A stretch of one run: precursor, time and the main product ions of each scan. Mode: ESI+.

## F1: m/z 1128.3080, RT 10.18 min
{"mz": [221.0855, 264.2685, 281.0500, 341.0191, 355.0695, 369.1220, 415.0427, 429.0865, 503.1050, 577.1169, 614.6248, 616.6475, 632.6369, 1058.9302, 1109.9530, 1110.9711, 1111.2908, 1128.3134],
 "ab": [27, 22, 39, 23, 110, 14, 22, 106, 42, 24, 37, 16, 43, 97, 95, 21, 28, 999]}

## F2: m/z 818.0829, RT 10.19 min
{"mz": [184.0731, 185.0749, 518.5326, 547.4652, 547.4883, 551.5046, 573.4951, 633.5879, 760.5901, 800.7727],
 "ab": [999, 197, 130, 84, 84, 67, 69, 108, 59, 81]}

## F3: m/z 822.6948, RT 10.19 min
{"mz": [521.4533, 522.4590, 523.4642, 524.4749, 525.4779, 547.4715, 548.4753, 549.4798, 550.4898, 551.4930, 575.5026, 576.5059, 577.5095, 578.5218, 579.5247, 605.5388, 805.7163, 820.1079],
 "ab": [118, 314, 379, 248, 240, 231, 718, 999, 875, 940, 126, 461, 623, 93, 123, 48, 93, 35]}

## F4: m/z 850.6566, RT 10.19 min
{"mz": [548.4720, 549.4756, 550.4828, 551.4874, 552.4955, 553.4993, 574.4924, 575.4954, 576.4985, 577.5061, 578.5109, 579.5111, 602.5198, 603.5252, 604.5264, 605.5321, 833.7371, 848.0339],
 "ab": [169, 439, 660, 607, 442, 217, 109, 320, 703, 990, 999, 686, 48, 101, 150, 115, 202, 42]}

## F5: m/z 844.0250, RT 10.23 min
{"mz": [86.0976, 184.0746, 547.4761, 549.4774, 571.4802, 573.4843, 575.4899, 577.5386, 659.5978, 739.9216, 808.6478, 825.6506, 825.6912, 826.0156, 826.6952, 826.8042, 840.9547, 840.9711],
 "ab": [19, 999, 47, 14, 34, 44, 39, 21, 87, 16, 48, 17, 29, 17, 29, 46, 29, 53]}

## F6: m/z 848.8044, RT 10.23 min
{"mz": [547.4706, 548.4739, 549.4795, 550.4891, 551.4922, 573.4868, 574.4894, 575.4940, 576.5039, 577.5067, 579.5237, 601.5174, 602.5210, 603.5247, 605.5386, 813.7184, 831.7310, 846.0327],
 "ab": [175, 499, 659, 630, 642, 207, 665, 915, 914, 999, 49, 53, 210, 293, 60, 49, 295, 54]}

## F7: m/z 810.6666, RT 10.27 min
{"mz": [264.2696, 511.4617, 523.4680, 525.4758, 535.4704, 536.4733, 537.4808, 538.4919, 539.4933, 549.4844, 550.4909, 551.4941, 564.5063, 565.5074, 630.6156, 632.6297, 648.6252, 792.6675],
 "ab": [437, 149, 142, 126, 223, 540, 744, 346, 372, 153, 424, 527, 227, 260, 999, 176, 383, 283]}

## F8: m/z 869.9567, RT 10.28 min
{"mz": [184.0732, 195.0368, 250.2550, 264.2625, 539.4938, 549.5069, 575.5009, 597.4849, 598.5884, 601.5141, 684.5986, 685.5905, 811.6865, 852.8035],
 "ab": [999, 73, 124, 255, 121, 184, 251, 255, 511, 320, 137, 205, 223, 152]}

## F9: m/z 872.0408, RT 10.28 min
{"mz": [184.0736, 261.2215, 263.2384, 265.2520, 313.2753, 337.2740, 339.2897, 549.4875, 550.4911, 573.4855, 575.5009, 577.5138, 599.5020, 601.5171, 603.5351, 837.7245, 854.7289, 855.7397],
 "ab": [65, 14, 35, 15, 17, 17, 17, 19, 17, 674, 999, 160, 500, 579, 30, 36, 15, 262]}

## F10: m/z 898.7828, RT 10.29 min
{"mz": [245.2266, 261.2216, 263.2368, 265.2523, 337.2732, 339.2887, 575.5004, 599.4966, 601.5112, 602.5495, 602.9172, 603.1219, 603.5262, 627.5311, 863.7430, 881.7490, 895.9018, 898.7745],
 "ab": [50, 67, 128, 62, 83, 100, 100, 999, 999, 60, 52, 78, 314, 110, 181, 959, 83, 608]}

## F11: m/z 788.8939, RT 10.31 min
{"mz": [184.0737, 603.5323, 786.3650, 788.8908],
 "ab": [105, 5, 5, 999]}

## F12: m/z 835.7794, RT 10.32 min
{"mz": [535.4724, 536.4755, 537.4873, 538.4907, 547.4713, 548.4741, 549.4871, 550.4916, 561.4869, 562.4904, 563.5034, 564.5062, 575.5023, 576.5067, 578.5201, 589.5194, 590.5214, 818.7296],
 "ab": [304, 494, 253, 447, 65, 121, 257, 449, 479, 999, 386, 809, 388, 869, 144, 83, 226, 84]}

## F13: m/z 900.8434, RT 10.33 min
{"mz": [184.0744, 263.2376, 575.5009, 576.5064, 577.5095, 599.5024, 600.5052, 601.5103, 602.5201, 603.5237, 604.5376, 605.5396, 626.5209, 627.5258, 629.5419, 865.7540, 883.7623, 897.8924],
 "ab": [101, 45, 50, 73, 74, 303, 784, 999, 866, 957, 209, 229, 43, 70, 58, 120, 890, 72]}

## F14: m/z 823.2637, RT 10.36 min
{"mz": [237.2218, 239.2378, 313.2739, 523.4716, 524.4755, 547.7301, 549.4850, 550.4897, 551.5015, 552.5056, 577.5172, 578.5220, 805.7244],
 "ab": [12, 24, 10, 310, 97, 11, 999, 367, 442, 149, 367, 131, 12]}

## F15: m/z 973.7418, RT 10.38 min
{"mz": [116.9687, 117.1049, 143.1185, 195.0364, 549.4747, 575.5067, 577.5182, 578.5138, 700.5835, 827.7134, 853.7487, 879.7034, 891.7733, 913.7239, 927.7097, 956.6726, 956.7003, 973.7340],
 "ab": [43, 46, 54, 999, 70, 47, 72, 61, 45, 57, 37, 46, 76, 402, 43, 79, 44, 756]}

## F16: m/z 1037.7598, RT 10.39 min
{"mz": [114.9552, 116.9688, 195.0367, 207.1162, 823.7471, 827.7175, 843.6719, 849.7520, 850.7611, 851.7773, 853.7367, 854.7191, 855.7051, 879.7372, 880.7245, 955.7539, 977.6877, 1020.8446],
 "ab": [17, 34, 505, 60, 30, 30, 203, 30, 121, 60, 114, 91, 45, 999, 31, 48, 65, 33]}

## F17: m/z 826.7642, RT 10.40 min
{"mz": [524.4702, 525.4804, 526.4804, 527.4801, 549.4856, 550.4901, 551.4905, 552.4960, 553.4997, 554.5103, 555.5128, 578.5335, 579.5257, 580.5322, 581.5278, 646.6091, 808.6580, 826.7620],
 "ab": [33, 44, 54, 33, 19, 84, 225, 348, 277, 102, 72, 15, 52, 66, 67, 13, 16, 999]}

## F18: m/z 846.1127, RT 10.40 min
{"mz": [184.0734, 185.0772, 547.4632, 548.4803, 549.4781, 549.5051, 573.4757, 574.4932, 575.5003, 577.5234, 601.4865, 661.6176, 705.6608, 827.6902, 827.7189, 842.9875],
 "ab": [999, 194, 145, 110, 172, 27, 183, 169, 368, 106, 43, 538, 31, 110, 166, 68]}

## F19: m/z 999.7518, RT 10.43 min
{"mz": [100.1151, 116.9697, 143.1169, 152.9871, 184.0752, 195.0363, 575.5029, 577.5070, 603.5313, 700.5884, 848.7765, 879.7402, 900.6982, 900.7523, 939.6912, 939.7487, 940.7687, 999.7488],
 "ab": [23, 41, 19, 14, 19, 999, 24, 29, 23, 25, 15, 24, 14, 27, 21, 106, 14, 598]}

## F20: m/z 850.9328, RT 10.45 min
{"mz": [239.2372, 263.2368, 265.2514, 549.4857, 550.4897, 551.4939, 552.5052, 553.5079, 575.5015, 576.5048, 577.5083, 578.5199, 579.5233, 603.5339, 604.5365, 605.5389, 833.7450, 848.0439],
 "ab": [14, 13, 12, 162, 462, 538, 249, 246, 261, 836, 999, 400, 470, 16, 73, 101, 73, 29]}

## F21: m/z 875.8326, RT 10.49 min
{"mz": [263.2376, 264.2410, 265.2535, 313.2742, 339.2895, 573.4854, 574.4897, 575.4987, 576.5018, 577.5142, 578.5169, 601.5146, 602.5179, 603.5323, 604.5331, 840.7474, 858.7576, 872.9777],
 "ab": [70, 32, 56, 34, 41, 36, 70, 773, 999, 569, 725, 617, 866, 392, 579, 70, 410, 72]}

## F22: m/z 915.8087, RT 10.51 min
{"mz": [59.0632, 601.5110, 602.5206, 603.5261, 609.8652, 610.8692, 611.8763, 612.8813, 613.8882, 614.8945, 615.5288, 616.5339, 617.5463, 618.5462, 883.7678, 912.8663, 915.8042],
 "ab": [171, 19, 11, 11, 7, 99, 213, 180, 58, 7, 7, 13, 6, 10, 5, 13, 999]}

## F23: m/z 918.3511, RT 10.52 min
{"mz": [611.8846, 612.8834, 613.8882, 614.8958, 915.3992, 918.3455],
 "ab": [15, 157, 999, 159, 13, 796]}

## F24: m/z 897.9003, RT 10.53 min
{"mz": [184.0730, 185.0710, 265.2530, 575.5049, 589.5154, 591.5297, 600.5101, 600.6296, 601.5161, 602.5235, 603.5312, 615.5343, 617.5458, 624.4935, 838.6021, 871.7571, 880.7458, 897.8871],
 "ab": [89, 65, 110, 550, 999, 616, 141, 61, 660, 61, 798, 168, 437, 62, 63, 80, 180, 65]}

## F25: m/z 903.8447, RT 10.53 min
{"mz": [59.0631, 265.2503, 340.2941, 577.5111, 578.5200, 579.5248, 600.5056, 601.5149, 602.5208, 603.5244, 604.5293, 605.5399, 606.5429, 629.5390, 630.5439, 868.7709, 886.7802, 900.9048],
 "ab": [25, 25, 18, 19, 31, 23, 19, 163, 591, 999, 967, 530, 437, 28, 43, 41, 341, 35]}

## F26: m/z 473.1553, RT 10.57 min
{"mz": [116.9682, 134.9790, 195.0363, 201.0472, 237.0846, 279.0950, 473.1597],
 "ab": [213, 26, 908, 17, 999, 156, 141]}

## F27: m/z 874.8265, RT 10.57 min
{"mz": [184.0735, 239.2368, 263.2369, 265.2533, 313.2741, 339.2879, 551.5024, 573.4861, 573.6673, 575.5001, 577.5158, 601.5164, 603.5325, 605.5474, 689.6424, 839.7444, 857.7554, 871.9721],
 "ab": [22, 13, 36, 30, 25, 25, 52, 46, 14, 999, 711, 822, 458, 12, 53, 28, 183, 36]}

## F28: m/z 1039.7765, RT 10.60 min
{"mz": [116.9704, 181.1351, 184.0726, 195.0359, 740.6321, 843.0025, 844.6439, 844.6707, 845.6775, 851.7615, 855.7321, 857.7393, 877.7957, 881.7631, 957.7519, 957.7921, 979.7460, 986.7583],
 "ab": [30, 22, 70, 488, 27, 34, 43, 96, 835, 73, 31, 58, 33, 999, 34, 47, 26, 92]}

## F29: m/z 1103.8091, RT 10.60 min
{"mz": [116.9670, 195.0365, 551.5001, 577.5010, 577.5174, 850.7856, 851.7818, 851.8127, 855.7327, 876.7961, 877.7748, 881.7367, 908.5389, 908.7820, 909.7802, 954.5858, 1008.5795, 1103.8229],
 "ab": [47, 692, 30, 23, 24, 19, 34, 40, 41, 44, 35, 21, 38, 145, 457, 39, 34, 999]}

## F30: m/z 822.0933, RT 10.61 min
{"mz": [522.4906, 547.4685, 548.4693, 549.4484, 549.4854, 550.4856, 551.4886, 575.5046, 576.5055],
 "ab": [708, 362, 861, 181, 713, 999, 772, 371, 558]}

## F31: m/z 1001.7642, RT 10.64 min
{"mz": [100.0781, 116.1060, 116.9683, 117.1040, 143.1196, 195.0353, 577.5129, 603.5334, 604.5304, 605.5319, 653.5371, 855.7418, 881.7372, 881.7668, 941.7456, 941.7789, 984.7343, 1001.7626],
 "ab": [28, 66, 55, 48, 30, 986, 78, 133, 58, 37, 73, 84, 34, 36, 177, 92, 30, 999]}

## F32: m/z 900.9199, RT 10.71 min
{"mz": [184.0738, 263.2378, 265.2516, 339.2903, 577.5159, 579.5322, 599.4985, 601.5169, 603.5328, 627.5309, 865.7624, 883.7723],
 "ab": [198, 13, 13, 20, 51, 63, 42, 999, 487, 46, 17, 127]}

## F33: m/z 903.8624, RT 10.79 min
{"mz": [265.2527, 266.2560, 339.2888, 575.5012, 576.5034, 578.5210, 601.5157, 602.5202, 603.5293, 604.5326, 605.5500, 606.5491, 629.5452, 630.5514, 632.5649, 868.7773, 886.7896, 900.9056],
 "ab": [42, 19, 27, 23, 43, 32, 125, 242, 736, 999, 120, 232, 25, 60, 23, 26, 183, 51]}

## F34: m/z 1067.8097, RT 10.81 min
{"mz": [116.9688, 184.0731, 195.0360, 872.7045, 873.7077, 879.7947, 883.7825, 885.7773, 895.7859, 909.7792, 1049.9855],
 "ab": [31, 66, 596, 110, 999, 14, 14, 16, 10, 157, 41]}

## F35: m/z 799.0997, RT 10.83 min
{"mz": [217.0177, 393.0371, 411.0463, 587.0661, 605.0700, 781.0898, 799.1003],
 "ab": [548, 30, 999, 45, 384, 21, 200]}

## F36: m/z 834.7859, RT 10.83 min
{"mz": [71.0890, 85.1013, 535.5067, 536.1763, 537.5206, 547.4666, 549.4846, 561.5227, 561.7407, 563.5386, 573.6461, 575.5013, 576.5116, 577.5153, 589.5471, 591.5670, 817.7650, 834.7852],
 "ab": [10, 12, 484, 13, 840, 26, 102, 831, 11, 661, 10, 257, 18, 92, 114, 14, 206, 999]}

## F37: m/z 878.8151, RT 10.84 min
{"mz": [239.2368, 265.2525, 267.2681, 313.2736, 549.4853, 551.5007, 575.6685, 577.5133, 578.5255, 579.0907, 579.5282, 603.6110, 605.5441, 607.1592, 607.5566, 861.7859, 875.9962, 878.8073],
 "ab": [38, 56, 28, 24, 52, 218, 29, 999, 31, 23, 875, 32, 984, 29, 77, 75, 65, 548]}

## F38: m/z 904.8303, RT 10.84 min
{"mz": [265.2526, 339.2885, 341.3045, 575.5009, 577.5139, 603.5287, 604.5474, 605.5435, 606.5836, 606.9545, 607.1589, 607.3545, 607.5394, 631.5602, 633.5787, 887.8014, 901.9292, 904.8226],
 "ab": [75, 37, 25, 47, 521, 838, 35, 999, 50, 55, 81, 41, 86, 508, 61, 195, 66, 537]}

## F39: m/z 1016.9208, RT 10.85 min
{"mz": [103.0893, 577.5208, 605.5508, 631.5659, 658.5931, 717.6382, 743.6559, 858.7488, 884.7461, 909.7700, 909.7994, 909.8265, 910.7930, 934.7863, 956.7319, 957.7453, 999.8724, 1016.9157],
 "ab": [27, 253, 23, 19, 48, 247, 441, 18, 18, 32, 27, 24, 54, 23, 25, 23, 144, 999]}

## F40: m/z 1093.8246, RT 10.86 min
{"mz": [116.9674, 195.0376, 506.2570, 758.5492, 878.8058, 898.7636, 899.7212, 899.7501, 905.8444, 909.7935, 909.8279, 935.7996, 998.7579, 998.7867, 1028.8518, 1058.8547, 1058.8867, 1093.8226],
 "ab": [136, 753, 104, 67, 108, 60, 97, 214, 176, 95, 61, 597, 76, 178, 345, 151, 105, 999]}

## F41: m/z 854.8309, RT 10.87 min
{"mz": [239.2355, 551.4982, 552.5048, 553.5092, 579.5327, 580.5363, 581.5404, 608.5632, 609.5714],
 "ab": [11, 156, 485, 481, 220, 776, 999, 12, 10]}

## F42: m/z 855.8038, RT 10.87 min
{"mz": [524.4655, 551.4983, 552.5056, 553.5084, 554.5131, 573.4893, 579.5363, 580.5375, 581.5399, 582.5401, 599.4899, 838.7712, 855.8064],
 "ab": [6, 23, 97, 180, 105, 7, 38, 171, 320, 252, 6, 6, 999]}

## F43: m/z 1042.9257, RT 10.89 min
{"mz": [195.0363, 577.5072, 603.5320, 605.5510, 741.6343, 743.6513, 745.6632, 769.6688, 848.7207, 884.7324, 884.7686, 884.7928, 935.8070, 947.6200, 961.6306, 989.7509, 1025.9014, 1042.9279],
 "ab": [31, 21, 311, 34, 109, 725, 29, 30, 37, 18, 65, 40, 102, 30, 19, 21, 130, 999]}

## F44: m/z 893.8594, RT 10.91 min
{"mz": [548.5466, 565.5182, 566.5193, 577.5175, 578.5206, 579.5281, 580.5391, 591.5323, 592.5355, 593.5490, 594.5527, 605.5469, 606.5511, 619.5627, 620.5667, 622.5832, 828.6712, 876.8031],
 "ab": [31, 31, 49, 484, 856, 113, 67, 270, 494, 504, 999, 256, 470, 460, 988, 34, 26, 44]}

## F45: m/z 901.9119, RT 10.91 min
{"mz": [184.0734, 185.0754, 265.2538, 577.5090, 578.5224, 594.5520, 600.5035, 601.5170, 602.5212, 603.5338, 604.5353, 605.5475, 620.5698, 884.7728, 898.8950],
 "ab": [278, 39, 20, 20, 33, 21, 20, 500, 999, 252, 494, 20, 25, 198, 37]}

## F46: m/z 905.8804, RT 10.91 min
{"mz": [265.2526, 266.2563, 575.5018, 576.5045, 577.5168, 578.5198, 603.5308, 604.5337, 605.5448, 606.5477, 607.5674, 608.5643, 631.5622, 632.5664, 633.5782, 634.5812, 888.8047, 902.9262],
 "ab": [44, 21, 43, 76, 176, 282, 583, 827, 783, 999, 59, 113, 155, 325, 19, 47, 132, 57]}

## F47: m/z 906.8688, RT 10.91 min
{"mz": [265.2520, 576.5045, 577.5140, 578.5203, 579.5244, 603.5323, 604.5358, 605.5417, 606.5505, 607.5536, 608.5662, 609.5699, 631.5604, 632.5676, 633.5701, 635.5865, 889.8078, 903.9195],
 "ab": [22, 38, 81, 138, 132, 212, 656, 928, 984, 999, 54, 54, 41, 143, 182, 22, 93, 29]}

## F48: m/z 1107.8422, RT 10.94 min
{"mz": [116.9687, 134.9776, 195.0364, 241.0019, 259.0644, 867.8215, 871.7709, 913.8022, 935.7905, 1107.8441],
 "ab": [24, 6, 582, 7, 72, 12, 227, 8, 7, 999]}

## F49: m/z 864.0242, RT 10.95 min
{"mz": [563.5363, 564.5408, 576.5022, 577.5142, 578.5189, 579.5231, 589.5519, 590.5565, 591.5723, 592.5709, 603.5312, 604.5355, 605.5378, 606.5396, 846.7977],
 "ab": [528, 999, 16, 81, 153, 10, 272, 636, 25, 57, 37, 108, 53, 48, 219]}

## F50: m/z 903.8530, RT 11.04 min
{"mz": [59.0631, 184.0736, 265.2534, 576.5042, 601.5165, 602.5224, 603.5327, 604.5363, 605.5505, 606.5479, 718.6823, 845.6791, 886.7896, 900.9099],
 "ab": [17, 11, 14, 12, 22, 47, 509, 999, 21, 38, 13, 29, 55, 12]}

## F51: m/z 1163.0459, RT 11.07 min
{"mz": [264.2691, 513.4136, 526.2935, 614.6211, 632.6319, 650.6418, 776.5416, 794.6801, 880.8284, 1102.7932, 1145.0321, 1163.0441],
 "ab": [36, 18, 24, 58, 150, 21, 11, 194, 19, 26, 999, 665]}

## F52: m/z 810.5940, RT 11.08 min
{"mz": [184.0745, 264.2694, 537.4863, 537.5191, 551.5073, 565.5511, 605.5520, 612.6100, 627.5334, 630.6150, 632.6178, 648.6185, 712.6356, 751.5186, 751.5729, 751.5977, 792.6644, 810.5945],
 "ab": [23, 25, 22, 71, 33, 17, 15, 13, 63, 55, 11, 18, 29, 70, 18, 17, 108, 999]}

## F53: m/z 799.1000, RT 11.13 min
{"mz": [217.0180, 393.0334, 411.0452, 587.0629, 605.0704, 781.0839, 799.1000],
 "ab": [618, 29, 999, 38, 325, 13, 168]}

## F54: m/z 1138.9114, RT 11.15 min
{"mz": [164.0085, 195.0350, 459.2490, 502.2882, 504.2992, 752.5533, 1138.9062],
 "ab": [6, 8, 42, 473, 5, 317, 999]}

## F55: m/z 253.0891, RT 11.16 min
{"mz": [59.0633, 88.9376, 114.9532, 116.9688, 134.9796, 152.9901, 193.0043, 195.0366, 253.0887],
 "ab": [478, 30, 28, 750, 62, 28, 19, 999, 115]}

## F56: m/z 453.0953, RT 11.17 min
{"mz": [217.0165, 258.2538, 259.0641, 392.9890, 393.1980, 453.0933],
 "ab": [310, 17, 999, 14, 25, 310]}

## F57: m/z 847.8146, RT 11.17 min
{"mz": [184.0724, 547.4720, 548.4758, 549.4959, 550.4865, 573.4810, 574.4874, 574.5694, 575.4996, 576.5077, 601.5270, 602.5190, 661.6166, 662.6130, 789.6162, 830.7297, 830.8014, 847.8188],
 "ab": [124, 169, 299, 145, 243, 169, 297, 83, 387, 767, 56, 158, 112, 999, 299, 101, 85, 725]}

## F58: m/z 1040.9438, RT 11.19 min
{"mz": [83.0877, 100.1131, 184.0708, 195.0346, 401.3408, 685.6146, 687.6246, 784.7245, 784.7577, 786.7643, 845.6812, 846.6901, 882.7659, 894.6896, 982.8066, 982.8671, 987.7478, 1040.9563],
 "ab": [7, 51, 11, 20, 7, 9, 18, 15, 11, 10, 35, 99, 17, 12, 15, 9, 17, 999]}

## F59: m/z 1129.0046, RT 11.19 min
{"mz": [547.4687, 549.4851, 551.4983, 573.4825, 575.5006, 577.5161, 599.4994, 601.5121, 603.5325, 829.7211, 831.7403, 837.7375, 855.7383, 857.7546, 883.7695, 1111.9808, 1129.0040],
 "ab": [24, 34, 7, 122, 222, 94, 23, 122, 72, 118, 21, 7, 250, 70, 9, 46, 999]}

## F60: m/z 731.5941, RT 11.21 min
{"mz": [184.0726, 294.3158, 295.3152, 339.2900, 340.2923, 392.2911, 393.2952, 467.3314, 589.5444, 590.5574, 713.5537, 713.5794, 729.2366],
 "ab": [88, 34, 34, 999, 722, 383, 407, 27, 18, 80, 27, 36, 17]}

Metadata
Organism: Mus musculus
Strain: BL6 (C57BL/6J)
Genotype: db/+ heterozygote
Material: sciatic nerve
Method: QTOF positive mode
Time: 36 weeks of age
Treatment: control diet
Title: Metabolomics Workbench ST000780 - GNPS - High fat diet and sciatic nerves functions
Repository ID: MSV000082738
